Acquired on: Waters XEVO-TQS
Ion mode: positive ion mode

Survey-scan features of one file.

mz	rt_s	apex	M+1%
710.374	459	1.3e7	-
178.678	460	2.6e7	-
179.318	460	2.2e7	-
180.855	460	2.0e7	-
178.550	460	1.9e7	-
181.239	460	1.8e7	-
180.983	460	1.8e7	-
181.111	460	1.7e7	-
180.727	460	1.5e7	-
446.141	460	1.5e7	-
446.013	460	1.4e7	-
180.663	460	1.4e7	-
161.584	460	1.3e7	-
178.614	461	2.6e7	-
710.438	461	1.4e7	-
340.069	462	1.9e7	-
402.291	463	1.5e7	-
343.910	464	1.7e7	-
343.654	464	1.6e7	-
342.181	464	1.3e7	-
751.018	465	1.8e7	-
750.634	465	1.6e7	-
322.656	465	1.3e7	-
750.698	466	2.0e7	-
750.762	466	1.9e7	-
622.426	466	1.8e7	-
751.082	466	1.8e7	-
750.570	466	1.7e7	-
754.154	466	1.4e7	-
751.274	466	1.4e7	-
359.594	467	1.6e7	-
117.985	469	2.0e7	-
118.049	469	2.0e7	-
118.177	469	2.0e7	-
117.857	469	1.9e7	-
117.793	469	1.8e7	-
339.365	469	1.5e7	-
344.038	469	1.4e7	-
252.493	470	2.9e7	-
145.003	470	1.6e7	-
754.090	470	1.4e7	-
326.369	470	1.4e7	-
750.890	471	1.9e7	-
490.373	471	1.8e7	-
144.811	471	1.6e7	-
402.163	471	1.4e7	-
402.035	471	1.4e7	-
161.905	472	2.0e7	-
161.649	472	1.8e7	-
666.208	472	1.7e7	-
117.921	473	1.9e7	-
577.812	473	1.9e7	-
326.690	473	1.6e7	-
326.498	473	1.5e7	-
180.727	473	1.5e7	-
180.663	473	1.4e7	-
710.438	473	1.3e7	-
340.133	473	1.3e7	-
251.213	474	2.9e7	-
402.291	474	1.4e7	-
709.925	475	1.7e7	-
250.381	476	1.9e7	-
325.089	476	1.5e7	-
326.882	476	1.4e7	-
534.157	477	2.4e7	-
710.118	477	1.6e7	-
326.818	477	1.5e7	-
234.184	477	1.3e7	-
343.590	477	1.3e7	-
162.033	478	2.1e7	-
760.683	478	1.4e7	-
326.561	479	1.6e7	-
343.718	479	1.4e7	-
754.282	479	1.4e7	-
326.433	479	1.3e7	-
710.374	482	1.5e7	-
685.539	482	1.4e7	-
446.141	483	1.8e7	-
754.410	483	1.2e7	-
534.285	484	2.2e7	-
622.362	484	1.8e7	-
145.067	484	1.6e7	-
161.584	485	1.6e7	-
446.269	486	1.6e7	-
622.554	486	1.4e7	-
666.336	487	1.7e7	-
446.077	487	1.6e7	-
754.026	487	1.5e7	-
144.939	488	1.7e7	-
324.449	488	1.7e7	-
322.913	488	1.6e7	-
324.385	488	1.6e7	-
322.785	488	1.6e7	-
709.990	488	1.5e7	-
621.850	489	1.8e7	-
326.626	489	1.6e7	-
621.722	489	1.6e7	-
233.608	490	2.0e7	-
666.016	490	1.8e7	-
402.355	490	1.3e7	-
118.241	492	2.0e7	-
236.040	492	1.8e7	-
754.346	492	1.5e7	-
161.969	493	2.3e7	-
578.324	493	2.2e7	-
577.876	493	1.9e7	-
577.748	493	1.7e7	-
144.875	493	1.7e7	-
754.218	493	1.6e7	-
162.289	493	1.5e7	-
322.721	493	1.4e7	-
161.841	494	2.2e7	-
534.093	494	2.1e7	-
162.225	494	2.1e7	-
666.272	494	1.8e7	-
236.168	494	1.6e7	-
665.760	494	1.6e7	-
343.974	494	1.4e7	-
402.163	494	1.4e7	-
235.592	495	1.7e7	-
666.080	495	1.7e7	-
754.410	495	1.5e7	-
322.977	495	1.3e7	-
577.940	496	2.4e7	-
322.849	496	1.5e7	-
402.227	496	1.3e7	-
578.580	496	1.3e7	-
234.120	497	1.9e7	-
144.811	497	1.7e7	-
144.747	497	1.6e7	-
144.619	497	1.3e7	-
387.952	497	1.3e7	-
666.144	498	1.8e7	-
233.544	498	1.7e7	-
117.729	498	1.4e7	-
234.056	499	2.1e7	-
533.837	499	2.0e7	-
233.928	499	2.0e7	-
754.090	499	1.5e7	-
235.528	500	1.5e7	-
235.464	500	1.4e7	-
402.099	500	1.3e7	-
322.528	500	1.3e7	-
343.654	500	1.2e7	-
578.068	501	2.2e7	-
233.800	501	2.2e7	-
233.864	501	2.1e7	-
233.992	501	2.1e7	-
710.310	501	1.6e7	-
322.656	501	1.5e7	-
446.013	501	1.5e7	-
267.410	501	1.3e7	-
239.946	501	1.3e7	-
179.382	501	1.2e7	-
252.429	502	2.2e7	-
533.901	502	2.1e7	-
533.773	502	1.8e7	-
402.035	502	1.3e7	-
326.754	502	1.2e7	-
322.464	502	1.2e7	-
534.413	504	1.9e7	-
534.349	505	2.0e7	-
145.195	505	1.5e7	-
402.355	505	1.3e7	-
325.089	505	1.2e7	-
334.692	505	1.2e7	-
233.672	506	2.0e7	-
446.205	506	1.6e7	-
753.834	507	1.2e7	-
622.298	508	2.1e7	-
622.106	508	2.0e7	-
490.245	508	1.9e7	-
578.132	509	2.2e7	-
490.181	509	2.0e7	-
578.452	509	2.0e7	-
578.516	509	1.7e7	-
534.477	509	1.7e7	-
446.397	509	1.5e7	-
666.464	509	1.5e7	-
487.301	510	1.3e7	-
235.912	511	2.0e7	-
149.740	511	1.5e7	-
149.676	511	1.3e7	-
487.365	511	1.3e7	-
487.173	511	1.2e7	-
358.441	511	1.1e7	-
118.113	513	1.9e7	-
144.683	513	1.4e7	-
490.501	513	1.3e7	-
578.580	513	1.2e7	-
149.996	514	1.9e7	-
235.976	514	1.9e7	-
750.698	514	1.3e7	-
622.618	514	1.2e7	-
233.480	516	1.6e7	-
515.146	516	1.2e7	-
486.917	516	1.2e7	-
388.400	516	1.2e7	-
622.234	517	2.0e7	-
402.035	517	1.4e7	-
578.196	518	2.1e7	-
622.170	518	2.0e7	-
235.848	518	1.9e7	-
622.490	518	1.7e7	-
149.804	518	1.7e7	-
240.202	518	1.5e7	-
233.416	518	1.2e7	-
533.645	518	1.1e7	-
534.221	519	2.2e7	-
150.189	519	1.8e7	-
118.305	519	1.8e7	-
622.554	519	1.4e7	-
322.592	519	1.2e7	-
533.965	520	2.1e7	-
233.736	520	2.1e7	-
621.786	520	1.8e7	-
666.400	520	1.7e7	-
621.914	521	2.0e7	-
710.502	521	1.2e7	-
665.824	522	1.7e7	-
665.888	522	1.6e7	-
533.709	522	1.6e7	-
534.541	522	1.5e7	-
489.797	523	1.8e7	-
150.060	523	1.7e7	-
710.438	523	1.4e7	-
117.729	523	1.3e7	-
326.818	523	1.3e7	-
446.461	523	1.3e7	-
514.954	523	1.2e7	-
685.859	523	1.1e7	-
622.042	524	2.1e7	-
753.770	524	1.3e7	-
710.054	525	1.6e7	-
162.161	526	2.1e7	-
710.182	526	1.7e7	-
239.946	526	1.2e7	-
751.210	526	1.1e7	-
621.978	528	2.0e7	-
150.253	528	1.8e7	-
150.125	528	1.8e7	-
445.949	528	1.6e7	-
149.868	528	1.6e7	-
362.666	528	1.5e7	-
577.684	528	1.4e7	-
163.953	528	1.2e7	-
149.676	528	1.2e7	-
759.467	528	1.1e7	-
164.145	528	1.1e7	-
798.319	528	1.1e7	-
326.946	528	1.1e7	-
578.260	529	2.2e7	-
149.932	529	1.9e7	-
760.363	529	1.3e7	-
150.381	529	1.2e7	-
487.045	529	1.1e7	-
685.155	529	1.1e7	-
798.255	529	1.0e7	-
322.656	529	1.0e7	-
178.614	530	2.7e7	-
178.550	530	2.2e7	-
180.855	530	2.1e7	-
181.111	530	2.0e7	-
180.983	530	2.0e7	-
181.239	530	2.0e7	-
180.727	530	1.9e7	-
180.919	530	1.8e7	-
490.437	530	1.6e7	-
179.382	530	1.4e7	-
486.917	530	1.1e7	-
179.318	531	2.2e7	-
161.777	531	2.1e7	-
181.047	531	1.8e7	-
181.175	531	1.8e7	-
180.663	531	1.5e7	-
181.303	531	1.4e7	-
180.599	531	1.2e7	-
490.309	532	2.0e7	-
490.117	532	2.0e7	-
578.004	533	2.2e7	-
578.388	533	2.1e7	-
180.791	535	1.8e7	-
489.989	536	2.0e7	-
665.952	536	1.7e7	-
489.861	536	1.6e7	-
324.385	536	1.2e7	-
751.146	536	1.2e7	-
239.882	536	1.1e7	-
753.834	536	1.1e7	-
489.925	537	1.8e7	-
445.757	537	1.2e7	-
145.131	538	1.6e7	-
150.317	538	1.5e7	-
489.669	538	1.2e7	-
401.843	538	1.2e7	-
117.793	541	1.3e7	-
326.369	541	1.3e7	-
270.290	541	1.2e7	-
326.626	542	1.2e7	-
534.029	543	2.1e7	-
236.104	544	1.6e7	-
235.720	545	1.9e7	-
324.513	546	1.8e7	-
251.277	546	1.7e7	-
253.197	547	2.5e7	-
324.833	547	2.0e7	-
253.261	547	1.8e7	-
324.705	548	2.1e7	-
235.784	548	1.9e7	-
324.961	548	1.8e7	-
324.577	548	1.8e7	-
750.698	548	1.6e7	-
240.138	548	1.5e7	-
322.721	548	1.5e7	-
324.641	549	2.2e7	-
324.897	549	1.8e7	-
324.449	549	1.7e7	-
750.890	549	1.6e7	-
250.445	551	2.5e7	-
235.656	551	1.7e7	-
240.330	551	1.6e7	-
324.769	552	2.0e7	-
325.025	552	1.8e7	-
339.493	553	2.2e7	-
612.121	553	1.8e7	-
611.353	553	1.8e7	-
240.202	553	1.6e7	-
611.673	553	1.6e7	-
240.074	553	1.6e7	-
341.349	554	2.5e7	-
611.097	554	2.2e7	-
340.005	554	2.2e7	-
459.775	554	2.0e7	-
611.737	554	1.8e7	-
339.877	555	2.5e7	-
339.621	555	2.3e7	-
610.585	555	2.2e7	-
339.557	555	2.2e7	-
388.400	555	2.1e7	-
343.846	555	1.9e7	-
611.865	555	1.8e7	-
611.801	555	1.6e7	-
687.459	556	2.8e7	-
341.477	556	2.7e7	-
687.523	556	2.6e7	-
687.779	556	2.6e7	-
339.941	556	2.6e7	-
339.749	556	2.4e7	-
687.843	556	2.4e7	-
687.651	556	2.3e7	-
687.971	556	2.3e7	-
611.033	556	2.2e7	-
687.587	556	2.2e7	-
687.907	556	2.2e7	-
688.163	556	2.1e7	-
612.057	556	1.8e7	-
339.685	557	2.5e7	-
688.099	557	2.2e7	-
611.225	557	1.9e7	-
342.117	558	2.3e7	-
687.715	558	2.2e7	-
388.336	558	2.2e7	-
487.813	558	1.9e7	-
341.413	559	2.5e7	-
339.813	559	2.5e7	-
688.035	559	2.1e7	-
609.433	559	1.8e7	-
516.170	561	2.6e7	-
762.539	561	2.4e7	-
762.923	561	2.3e7	-
762.603	561	2.1e7	-
800.111	563	2.9e7	-
800.879	563	2.8e7	-
800.431	563	2.8e7	-
801.071	563	2.7e7	-
800.559	563	2.7e7	-
800.687	563	2.7e7	-
800.239	563	2.7e7	-
800.495	563	2.7e7	-
801.007	563	2.6e7	-
762.667	563	2.6e7	-
798.383	563	2.5e7	-
801.135	563	2.5e7	-
800.623	563	2.4e7	-
762.859	563	2.4e7	-
762.795	563	2.2e7	-
762.731	563	2.2e7	-
516.682	563	1.9e7	-
800.303	564	2.6e7	-
516.554	564	2.5e7	-
762.475	565	2.4e7	-
516.618	566	2.5e7	-
358.825	570	2.2e7	-
358.890	570	2.1e7	-
831.218	571	2.2e7	-
542.606	571	2.0e7	-
836.146	572	2.6e7	-
836.210	572	2.6e7	-
358.441	576	1.6e7	-
569.939	578	2.7e7	-
